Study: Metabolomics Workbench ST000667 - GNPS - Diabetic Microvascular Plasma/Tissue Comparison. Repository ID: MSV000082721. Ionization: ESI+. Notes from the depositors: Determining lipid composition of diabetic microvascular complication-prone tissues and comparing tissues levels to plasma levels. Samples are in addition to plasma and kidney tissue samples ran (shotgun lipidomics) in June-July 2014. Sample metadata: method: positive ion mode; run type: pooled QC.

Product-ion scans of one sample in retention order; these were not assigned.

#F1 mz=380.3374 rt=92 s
89.061 5
133.090 6
177.111 3
195.122 15
195.136 3
213.222 4
258.949 6
276.015 4
277.203 3
309.242 3
335.266 3
338.976 3
357.013 2
363.240 5
363.309 100
380.340 31

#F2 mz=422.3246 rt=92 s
116.967 7
121.063 3
171.118 5
172.946 4
195.037 29
239.148 6
239.181 2
283.039 5
362.181 8
363.250 63
405.226 8
405.266 22
405.327 24
422.330 100

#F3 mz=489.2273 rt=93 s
59.061 23
105.072 32
119.048 11
211.064 7
237.080 15
383.138 10
387.116 10
392.366 15
489.229 100

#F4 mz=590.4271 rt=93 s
59.062 1
89.062 2
133.085 2
147.078 1
177.113 6
207.135 1
220.052 1
247.203 3
255.160 1
291.232 6
317.247 1
335.252 1
441.317 2
447.257 5
447.280 1
493.422 15
510.443 2
573.398 30
590.425 100

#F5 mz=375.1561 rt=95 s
59.061 2
133.068 4
141.073 11
142.077 80
157.101 69
173.059 48
173.066 6
195.043 17
225.089 62
256.956 10
256.966 48
274.171 15
292.929 5
314.990 96
333.000 25
375.157 100

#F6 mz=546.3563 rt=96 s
59.064 1
86.096 2
104.108 3
124.997 1
133.082 2
165.092 3
184.076 18
185.062 2
195.033 1
195.042 2
209.115 1
247.206 2
291.224 2
291.241 1
335.261 4
359.198 1
403.243 2
487.278 2
528.313 3
529.371 21
544.611 4
546.351 100

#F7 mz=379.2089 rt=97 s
102.973 2
149.023 23
184.988 5
196.949 17
214.955 100
217.013 18
232.965 11
256.962 40
257.012 8
258.952 35
275.025 12

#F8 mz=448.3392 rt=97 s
89.062 4
116.971 3
133.086 3
177.110 5
195.035 8
196.041 9
225.043 10
225.067 4
254.097 6
267.001 10
268.980 8
285.011 7
325.039 4
340.206 10
348.728 6
353.069 14
372.053 3
389.267 32
413.110 28
431.118 8
431.212 100
448.340 39

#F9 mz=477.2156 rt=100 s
82.993 4
117.011 5
135.018 3
147.019 4
165.032 18
183.041 28
195.038 3
229.002 64
361.097 2
379.101 8
379.116 11
417.155 3
435.171 100
477.215 54

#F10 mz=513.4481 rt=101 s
89.061 22
90.064 4
133.086 37
134.089 11
177.111 15
178.115 7
221.138 4
222.142 2
239.148 3
240.152 2
283.174 4
284.176 3
327.200 95
328.204 100
496.391 35
511.782 2

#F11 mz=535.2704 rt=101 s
59.063 22
104.107 1
105.108 1
195.037 1
206.977 1
217.024 1
229.001 1
256.961 1
341.256 1
414.957 1
432.963 1
435.168 1
453.186 1
473.146 1
475.165 1
475.202 1
476.217 3
476.237 1
477.207 1
500.129 1
533.589 1
535.271 100

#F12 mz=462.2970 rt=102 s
155.010 1
223.052 4
241.062 1
271.207 1
279.114 2
290.284 15
308.296 17
333.069 3
335.178 2
388.262 5
389.129 13
402.145 1
429.097 2
434.154 1
444.289 11
445.118 1
445.190 34
462.297 100

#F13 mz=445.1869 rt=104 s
147.115 5
195.034 4
223.052 21
257.035 6
279.122 2
314.997 2
333.057 3
335.188 15
341.008 7
389.129 38
445.189 100

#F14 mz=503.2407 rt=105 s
59.062 100
89.060 25
105.068 68
119.050 86
119.084 77
120.965 19
195.034 12
249.118 42
339.012 32
339.297 16
340.296 16
406.360 35
443.137 37

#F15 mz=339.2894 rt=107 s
59.059 9
69.074 9
98.977 55
114.961 8
119.088 11
133.068 18
158.996 100
174.941 23
177.008 34
189.128 15
192.948 18
219.017 46
219.029 16
219.054 51
227.083 17
237.030 36
256.966 43
274.972 22
278.942 11
321.235 8
322.281 8
339.290 100

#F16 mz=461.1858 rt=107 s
281.170 5
299.182 10
299.197 7
338.930 3
341.193 7
377.088 11
401.149 72
433.148 61
461.184 100

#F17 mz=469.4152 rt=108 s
89.061 25
90.065 5
133.086 35
134.089 8
177.113 19
178.115 7
195.038 2
195.124 4
239.147 7
240.150 6
283.174 93
284.177 100
302.286 2
451.357 3
452.366 74

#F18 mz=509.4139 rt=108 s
59.064 7
148.023 4
151.114 4
152.112 4
165.029 5
183.039 17
184.042 6
184.073 3
208.177 3
229.003 56
230.006 20
367.290 7
368.287 16
380.115 7
435.165 21
435.192 5
436.171 100
465.201 5
468.189 5
492.230 98
492.272 4
492.288 4

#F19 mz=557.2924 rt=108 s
89.063 2
116.967 13
119.086 25
133.086 3
152.989 7
195.036 100
219.174 6
256.931 4
282.063 4
300.055 3
344.214 4
374.084 8
421.200 26
496.963 10
499.184 4
499.193 9
540.145 7
557.293 49

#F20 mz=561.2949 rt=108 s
59.063 10
87.101 1
104.107 3
195.038 5
315.139 1
343.204 1
397.151 2
457.179 2
459.176 3
464.433 1
501.108 1
501.182 21
502.238 5
502.260 1
517.189 3
519.192 10
520.198 3
561.298 100

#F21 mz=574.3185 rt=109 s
119.086 31
133.065 3
171.046 3
185.098 2
271.137 6
287.130 2
289.146 5
403.195 3
421.206 20
423.219 10
513.187 2
539.301 5
557.288 100
574.315 36

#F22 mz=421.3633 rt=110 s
59.062 43
120.080 3
125.137 1
133.063 2
240.985 1
256.995 1
257.006 4
275.016 3
300.987 4
319.004 5
339.008 3
340.971 2
361.190 13
404.319 2
421.362 100

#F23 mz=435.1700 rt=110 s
117.014 12
129.009 3
147.025 9
165.031 25
183.042 22
216.958 3
229.003 57
290.849 8
314.991 17
374.930 14
375.003 5
375.024 5
379.105 18
417.167 5
435.166 100

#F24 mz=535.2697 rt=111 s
59.062 28
116.974 1
119.086 4
256.966 2
341.266 34
384.186 1
414.950 9
435.176 2
475.194 3
477.216 7
518.249 5
518.265 5
535.269 100

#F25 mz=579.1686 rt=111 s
59.061 4
117.010 7
141.085 1
195.033 9
216.997 4
223.060 7
279.114 4
385.055 3
385.295 36
457.207 15
458.203 9
458.226 10
467.047 6
475.163 4
476.210 17
518.250 12
519.265 21
549.156 36
549.176 11
562.268 4
579.171 100

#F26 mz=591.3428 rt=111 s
59.062 12
119.086 1
135.066 4
183.038 2
195.039 1
197.076 1
327.961 3
345.979 2
477.045 2
477.065 3
478.036 3
487.198 3
491.245 4
494.414 3
511.437 5
511.463 6
533.348 23
533.362 6
533.374 1
540.073 4
591.343 100

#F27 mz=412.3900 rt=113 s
59.063 64
59.091 1
148.888 3
217.019 14
217.031 2
218.024 28
232.978 5
293.005 3
311.012 1
352.052 3
352.320 3
374.294 13
395.258 8
412.392 100

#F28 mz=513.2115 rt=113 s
116.967 3
184.073 2
185.072 2
186.075 3
195.036 17
250.984 5
457.151 100
513.212 29

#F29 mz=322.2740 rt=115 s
57.072 5
59.067 5
109.102 2
133.100 11
161.130 12
179.139 3
262.980 11
287.158 16
305.251 4
305.262 12
322.277 100

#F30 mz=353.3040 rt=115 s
69.072 14
81.069 9
93.073 7
95.088 22
109.103 8
133.065 17
146.875 16
148.895 9
165.163 9
187.150 16
195.037 7
232.985 27
233.228 5
250.987 18
269.002 6
293.005 28
311.010 15
317.292 7
319.302 36
335.297 84
336.292 17
336.323 100

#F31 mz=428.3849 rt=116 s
59.062 28
59.071 9
121.068 1
136.087 2
161.129 2
237.182 2
249.158 4
271.162 20
309.281 67
393.362 3
411.294 8
411.310 19
428.383 100

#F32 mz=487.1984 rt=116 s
157.058 1
219.053 25
353.132 14
427.004 14
487.200 100

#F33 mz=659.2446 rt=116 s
89.061 11
116.967 7
133.086 27
177.112 18
195.035 42
221.135 7
265.166 5
327.199 4
371.228 2
397.248 2
415.261 4
459.280 100
460.281 16
641.487 9
641.510 7
642.484 3
656.408 5
656.427 4
659.242 28

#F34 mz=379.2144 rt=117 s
149.023 6
172.946 3
195.033 3
196.943 3
214.953 21
217.011 3
258.940 4
258.961 5
267.998 7
297.244 8
318.998 5
319.194 100
328.030 8
337.201 18
344.061 6

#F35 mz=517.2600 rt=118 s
105.073 22
119.086 42
123.031 7
133.066 15
184.078 37
215.089 9
216.946 6
327.286 19
383.174 8
388.006 6
397.165 8
404.036 4
457.282 9
458.284 17
458.301 25
466.044 26
492.384 19
517.257 100

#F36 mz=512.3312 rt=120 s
86.098 7
104.108 28
105.112 10
106.113 3
124.999 8
184.073 100
185.076 44
186.078 33
327.206 3
328.291 7
329.292 5
493.346 5
494.351 54
510.750 5

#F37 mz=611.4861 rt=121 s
59.063 9
104.109 9
356.071 7
371.053 1
492.287 1
493.269 9
493.286 3
497.090 11
497.113 3
512.356 8
527.200 5
532.329 10
549.309 41
551.169 3
551.303 9
555.147 9
567.303 2
567.313 4
611.477 100

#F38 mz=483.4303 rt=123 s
89.061 22
90.064 5
133.087 32
134.090 10
177.112 14
178.116 7
195.124 4
239.150 4
240.154 2
283.175 100
284.179 89
466.128 2
466.382 46

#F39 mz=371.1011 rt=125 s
59.063 7
73.048 12
116.970 12
133.017 3
133.064 3
168.974 5
195.036 30
232.979 3
248.989 5
250.960 12
265.018 6
267.001 47
268.974 32
281.053 17
285.010 31
299.053 4
299.062 10
311.012 5
339.035 5
355.044 4
355.068 100
371.101 54

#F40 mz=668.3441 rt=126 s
163.113 4
219.175 7
492.303 3
595.258 25
608.318 20
651.320 100
668.338 11

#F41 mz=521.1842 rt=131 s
59.061 74
313.119 4
321.027 7
401.154 3
504.255 14
521.182 100

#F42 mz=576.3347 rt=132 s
88.074 2
111.044 2
119.086 21
133.065 5
263.131 8
263.150 1
307.116 3
397.202 9
411.182 5
433.153 4
514.284 1
531.272 50
559.302 3
576.330 100

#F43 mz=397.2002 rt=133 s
83.051 6
91.054 3
107.088 4
111.044 7
119.085 95
133.061 14
135.078 9
145.100 3
197.134 6
216.949 3
234.960 4
256.966 18
263.124 20
277.017 2
287.136 4
295.041 4
314.206 4
379.332 8
380.301 3
397.199 100

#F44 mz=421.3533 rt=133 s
81.075 16
119.092 12
129.068 13
133.087 32
149.135 17
157.099 12
161.137 29
162.135 12
204.145 30
215.183 21
223.145 11
224.144 11
227.181 11
239.153 100
252.175 21
257.006 35
312.244 52
326.040 44
335.074 14
361.220 37
404.278 11
421.353 42

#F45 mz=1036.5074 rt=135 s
119.085 4
307.118 3
397.203 6
411.184 3
531.274 100
547.270 4
548.300 42
1036.511 32

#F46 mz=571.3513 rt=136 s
116.968 13
152.989 3
195.035 100
314.982 3
372.225 3
447.234 3
455.135 14
471.198 3
508.273 3
511.201 59
511.283 5
513.262 5
513.289 2
529.202 3
571.350 35

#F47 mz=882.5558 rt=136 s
119.084 6
151.097 3
195.121 25
307.119 2
333.298 3
335.306 2
350.325 2
351.348 2
352.331 4
377.328 50
391.354 2
394.352 100
398.201 5
531.268 24
532.278 33
533.278 39
548.309 2
549.313 9
550.302 11
822.398 4

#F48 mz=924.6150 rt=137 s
195.124 34
377.327 62
394.353 100
411.050 9
412.046 3
531.268 7
907.615 2
924.610 12

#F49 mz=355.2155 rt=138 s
295.194 100
313.205 47
331.217 2
355.216 9

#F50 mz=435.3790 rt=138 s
59.063 33
80.952 2
117.012 11
118.920 3
136.932 6
147.019 5
165.033 4
183.040 4
195.030 1
229.005 17
295.192 1
377.200 12
379.098 4
379.109 1
393.169 4
393.186 2
411.181 3
435.381 100

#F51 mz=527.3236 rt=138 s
116.967 12
134.977 3
184.074 2
195.037 100
327.199 4
328.210 4
333.242 3
457.147 7
510.191 20
527.324 17

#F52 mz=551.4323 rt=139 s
119.085 27
120.089 13
133.064 5
237.163 9
238.167 8
279.124 3
280.127 3
295.195 75
298.130 4
309.137 8
310.138 5
313.202 33
331.215 4
357.297 5
400.217 4
413.188 5
414.201 7
491.223 8
491.259 4
533.275 4
534.288 100
551.432 52

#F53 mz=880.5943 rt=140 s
119.086 5
151.097 5
263.129 4
307.122 4
333.305 8
350.326 12
397.201 4
411.178 10
531.271 100
547.266 2
548.297 43
695.480 3
695.504 3
820.559 8
820.596 4
880.592 17

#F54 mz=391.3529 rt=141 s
59.064 64
71.089 2
116.968 3
117.972 2
149.023 33
159.022 4
167.034 8
195.029 2
195.034 1
195.046 3
196.036 8
197.041 4
217.011 2
279.156 4
295.190 3
313.204 3
331.148 2
337.325 2
356.061 2
356.081 4
391.351 100

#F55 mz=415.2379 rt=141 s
119.087 6
217.016 7
295.196 100
303.074 2
313.204 56
326.976 3
331.219 7
355.213 17
355.234 4
373.227 7

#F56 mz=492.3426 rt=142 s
124.997 2
161.096 7
163.017 2
181.024 2
207.035 1
225.041 2
251.045 6
281.053 7
297.084 4
299.058 2
307.108 9
315.091 1
363.172 25
419.234 18
429.113 1
433.271 4
457.169 3
466.121 1
475.169 2
475.296 31
492.342 100

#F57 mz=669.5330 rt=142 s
59.064 14
195.035 37
199.222 3
217.022 6
219.176 10
220.178 5
295.189 3
326.967 4
411.059 6
475.387 5
540.192 4
540.211 5
565.266 3
569.445 5
596.270 23
607.330 5
609.199 3
609.259 8
611.227 4
628.114 4
628.139 21
652.324 100

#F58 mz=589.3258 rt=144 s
59.063 18
201.044 1
395.061 1
395.076 1
531.276 1
589.327 100

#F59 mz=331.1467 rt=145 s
92.061 4
98.985 3
131.083 3
143.087 4
147.082 5
149.024 5
150.026 5
205.103 17
206.091 4
219.113 3
220.124 91
221.128 4
222.151 4
225.067 12
233.128 4
234.139 7
235.149 72
236.118 16
251.145 11
273.010 4
281.114 8
331.146 100

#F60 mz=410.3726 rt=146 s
59.063 36
149.023 62
167.032 2
224.076 5
261.140 3
261.148 8
279.165 9
320.306 5
322.316 6
374.314 7
393.208 3
393.224 17
393.252 3
393.324 9
410.371 100

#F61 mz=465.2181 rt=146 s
119.083 11
131.084 7
165.049 3
193.112 3
197.077 8
205.099 5
220.124 43
223.144 15
223.154 10
225.067 7
234.141 3
235.149 100
237.164 17
251.143 7
281.107 8
299.116 10
313.129 6
331.122 3
331.144 90
345.205 5
447.299 8
465.218 23

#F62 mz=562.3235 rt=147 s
104.112 2
197.080 2
296.059 2
307.135 4
388.975 6
388.988 10
390.959 5
406.998 4
447.224 13
447.238 4
450.991 40
455.167 4
467.026 6
469.001 8
477.229 3
503.243 21
503.270 6
527.208 6
531.262 6
545.290 7
560.568 9
562.327 100

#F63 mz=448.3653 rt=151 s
59.063 75
60.065 2
116.968 4
195.036 23
196.038 11
253.086 8
254.091 9
329.205 2
385.358 4
388.237 2
390.071 6
406.245 3
448.366 100
